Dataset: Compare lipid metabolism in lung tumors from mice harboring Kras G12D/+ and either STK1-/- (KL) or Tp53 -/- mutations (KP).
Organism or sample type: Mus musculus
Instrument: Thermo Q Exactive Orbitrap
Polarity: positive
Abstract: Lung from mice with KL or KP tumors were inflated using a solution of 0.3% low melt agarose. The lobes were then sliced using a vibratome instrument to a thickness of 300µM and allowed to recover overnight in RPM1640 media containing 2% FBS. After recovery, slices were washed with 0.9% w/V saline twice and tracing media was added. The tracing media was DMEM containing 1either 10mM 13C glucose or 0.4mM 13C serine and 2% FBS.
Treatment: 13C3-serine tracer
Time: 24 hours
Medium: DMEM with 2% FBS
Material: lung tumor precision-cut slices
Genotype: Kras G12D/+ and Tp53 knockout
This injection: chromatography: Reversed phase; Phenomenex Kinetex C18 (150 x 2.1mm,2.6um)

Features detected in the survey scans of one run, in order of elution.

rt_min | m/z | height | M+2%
17.67 | 623.503 | 5.8e5 | -
17.68 | 905.757 | 3.3e6 | -
17.68 | 926.729 | 1.8e6 | -
17.68 | 923.779 | 1.5e6 | -
17.68 | 861.731 | 7.1e5 | -
17.68 | 935.874 | 6.4e5 | -
17.68 | 917.812 | 5.9e5 | -
17.70 | 673.589 | 4.1e6 | 14
17.70 | 706.706 | 1.2e6 | -
17.70 | 688.696 | 8.5e5 | -
17.70 | 883.757 | 7.2e5 | -
17.70 | 590.595 | 5.9e5 | -
17.71 | 925.726 | 2.7e6 | -
17.71 | 849.694 | 8.7e5 | -
17.71 | 941.699 | 7.9e5 | -
17.71 | 927.731 | 5.8e5 | -
17.71 | 973.724 | 7.6e5 | -
17.71 | 921.731 | 7.4e5 | -
17.72 | 936.749 | 6.9e5 | -
17.73 | 825.694 | 7.0e5 | 20
17.73 | 707.710 | 6.0e5 | -
17.78 | 689.563 | 7.5e5 | 12
17.88 | 718.575 | 6.7e5 | -
17.90 | 732.554 | 3.4e6 | -
17.90 | 706.539 | 2.8e6 | 10
17.90 | 703.575 | 2.2e6 | 9
17.90 | 758.570 | 2.1e6 | -
17.90 | 760.586 | 1.9e6 | -
17.90 | 782.570 | 1.6e6 | 21
17.90 | 813.685 | 1.5e6 | -
17.90 | 815.701 | 9.2e5 | 20
17.90 | 786.602 | 8.6e5 | -
17.90 | 810.601 | 8.2e5 | 11
17.90 | 811.669 | 6.8e5 | -
17.90 | 756.553 | 6.8e5 | -
17.90 | 730.539 | 5.4e5 | -
18.00 | 839.554 | 1.0e6 | -
18.00 | 789.548 | 8.7e5 | -
18.01 | 812.543 | 5.2e6 | 16
18.01 | 815.554 | 2.2e6 | 7
18.01 | 834.526 | 9.4e5 | -
18.02 | 836.545 | 1.2e6 | 22
18.02 | 762.529 | 8.9e5 | -
18.03 | 793.570 | 2.6e6 | -
18.03 | 788.545 | 1.6e6 | -
18.03 | 605.551 | 6.0e5 | -
